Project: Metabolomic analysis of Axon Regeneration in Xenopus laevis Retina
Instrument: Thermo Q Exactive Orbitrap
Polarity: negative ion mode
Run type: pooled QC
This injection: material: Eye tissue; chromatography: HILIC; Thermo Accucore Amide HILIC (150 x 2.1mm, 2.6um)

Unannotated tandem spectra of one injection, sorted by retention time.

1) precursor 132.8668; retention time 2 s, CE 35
m/z (Th)	I(rel)
79.976	0.6
81.075	0.6
131.148	0.6
132.867	100.0

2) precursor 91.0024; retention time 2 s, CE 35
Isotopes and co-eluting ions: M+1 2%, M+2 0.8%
m/z (Th)	I(rel)
50.063	33.3
55.878	34.5
56.830	39.6
63.627	34.0
66.617	35.6
70.616	39.8
72.077	37.7
87.721	63.0
87.724	45.9
87.726	100.0

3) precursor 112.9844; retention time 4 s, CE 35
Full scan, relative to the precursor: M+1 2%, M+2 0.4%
m/z (Th)	I(rel)
68.994	100.0
112.984	4.7

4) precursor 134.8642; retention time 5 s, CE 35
m/z (Th)	I(rel)
55.995	4.7
60.080	4.9
94.002	6.4
97.064	5.5
134.864	100.0

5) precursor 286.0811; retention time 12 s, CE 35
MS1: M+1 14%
m/z (Th)	I(rel)
62.041	1.3
68.994	98.8
91.876	2.7
106.990	1.2
112.984	100.0
126.014	1.3
158.923	1.5
247.971	1.2
248.097	1.4
249.051	1.4

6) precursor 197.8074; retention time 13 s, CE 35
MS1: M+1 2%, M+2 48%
m/z (Th)	I(rel)
54.973	1.9
80.888	1.8
81.057	1.8
91.875	2.9
121.964	1.7
159.140	2.2
160.841	41.3
162.838	100.0
163.838	3.1
197.807	64.2

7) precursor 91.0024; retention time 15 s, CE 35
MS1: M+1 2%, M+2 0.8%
m/z (Th)	I(rel)
52.161	28.6
61.078	25.9
62.057	30.2
70.611	30.3
71.749	30.3
72.244	36.6
74.813	29.2
75.712	28.7
87.720	100.0
87.723	72.9

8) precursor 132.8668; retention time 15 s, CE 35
m/z (Th)	I(rel)
132.867	100.0

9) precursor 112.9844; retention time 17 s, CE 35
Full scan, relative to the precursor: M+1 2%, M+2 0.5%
m/z (Th)	I(rel)
68.994	100.0
112.984	6.6

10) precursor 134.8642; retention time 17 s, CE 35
m/z (Th)	I(rel)
134.864	100.0

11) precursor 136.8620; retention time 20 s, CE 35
m/z (Th)	I(rel)
50.900	12.0
91.875	11.3
91.877	11.5
130.985	13.3
136.862	100.0

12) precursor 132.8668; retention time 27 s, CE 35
m/z (Th)	I(rel)
132.867	100.0

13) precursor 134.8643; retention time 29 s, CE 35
m/z (Th)	I(rel)
62.045	4.4
91.875	5.7
134.864	100.0

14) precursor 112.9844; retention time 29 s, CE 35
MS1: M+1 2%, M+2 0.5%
m/z (Th)	I(rel)
68.994	100.0
112.984	6.1

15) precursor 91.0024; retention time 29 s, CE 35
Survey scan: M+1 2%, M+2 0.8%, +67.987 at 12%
m/z (Th)	I(rel)
51.910	82.5
55.010	100.0
62.041	96.1
68.030	99.5
68.066	92.6
69.956	85.7
70.964	94.1
74.935	94.5

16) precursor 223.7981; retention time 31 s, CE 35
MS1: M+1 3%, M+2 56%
m/z (Th)	I(rel)
81.095	1.1
91.875	1.7
123.901	100.0
125.899	81.7
187.973	1.3
196.052	1.2
223.798	52.6

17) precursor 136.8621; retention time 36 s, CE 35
m/z (Th)	I(rel)
54.955	16.5
57.964	12.4
131.035	14.0
136.862	100.0

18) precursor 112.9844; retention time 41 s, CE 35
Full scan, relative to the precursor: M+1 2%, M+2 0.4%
m/z (Th)	I(rel)
68.994	100.0
69.998	1.2
80.935	1.3
91.877	1.1
112.984	5.8

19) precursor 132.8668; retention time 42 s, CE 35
m/z (Th)	I(rel)
63.308	5.4
70.605	8.1
70.767	5.5
81.067	5.8
86.597	5.8
87.719	15.4
87.722	9.6
110.211	7.0
131.250	7.1
132.867	100.0

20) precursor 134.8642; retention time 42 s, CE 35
m/z (Th)	I(rel)
51.904	9.7
62.052	13.3
62.082	10.3
64.095	10.2
65.954	10.7
81.051	13.6
96.941	11.8
134.864	100.0

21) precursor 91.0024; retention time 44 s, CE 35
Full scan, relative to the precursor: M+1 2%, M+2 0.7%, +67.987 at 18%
m/z (Th)	I(rel)
54.909	80.7
54.978	91.4
62.046	95.8
69.084	100.0

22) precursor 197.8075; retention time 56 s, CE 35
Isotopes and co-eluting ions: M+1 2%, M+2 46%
m/z (Th)	I(rel)
160.841	37.0
162.838	100.0
163.839	2.2
197.807	63.9

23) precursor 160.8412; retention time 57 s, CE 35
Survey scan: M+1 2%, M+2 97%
m/z (Th)	I(rel)
87.725	1.3
160.841	100.0

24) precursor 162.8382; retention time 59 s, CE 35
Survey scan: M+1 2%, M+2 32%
m/z (Th)	I(rel)
62.008	0.5
91.875	0.6
162.838	100.0

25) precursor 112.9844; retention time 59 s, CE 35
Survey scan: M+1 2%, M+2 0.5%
m/z (Th)	I(rel)
68.994	100.0
69.998	1.4
112.984	5.3

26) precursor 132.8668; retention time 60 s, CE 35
m/z (Th)	I(rel)
56.048	0.7
62.067	0.7
71.034	0.9
79.049	0.7
81.072	0.7
91.058	0.9
91.875	1.2
94.911	0.8
96.046	0.9
132.867	100.0

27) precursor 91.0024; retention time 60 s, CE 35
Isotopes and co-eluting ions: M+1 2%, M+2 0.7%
m/z (Th)	I(rel)
54.927	60.4
59.982	66.4
62.076	100.0
81.085	70.9
82.044	67.6

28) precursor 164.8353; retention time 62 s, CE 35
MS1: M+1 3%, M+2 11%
m/z (Th)	I(rel)
62.008	1.5
63.005	34.1
77.020	2.1
80.964	2.4
90.003	2.7
91.000	31.5
116.880	1.4
121.010	4.8
121.028	1.4
164.835	100.0

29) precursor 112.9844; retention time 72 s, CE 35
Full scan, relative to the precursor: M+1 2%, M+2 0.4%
m/z (Th)	I(rel)
68.994	100.0
112.984	5.9

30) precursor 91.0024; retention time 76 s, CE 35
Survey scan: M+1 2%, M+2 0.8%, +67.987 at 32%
m/z (Th)	I(rel)
54.926	83.0
54.968	94.8
54.986	94.6
62.060	94.0
69.019	100.0
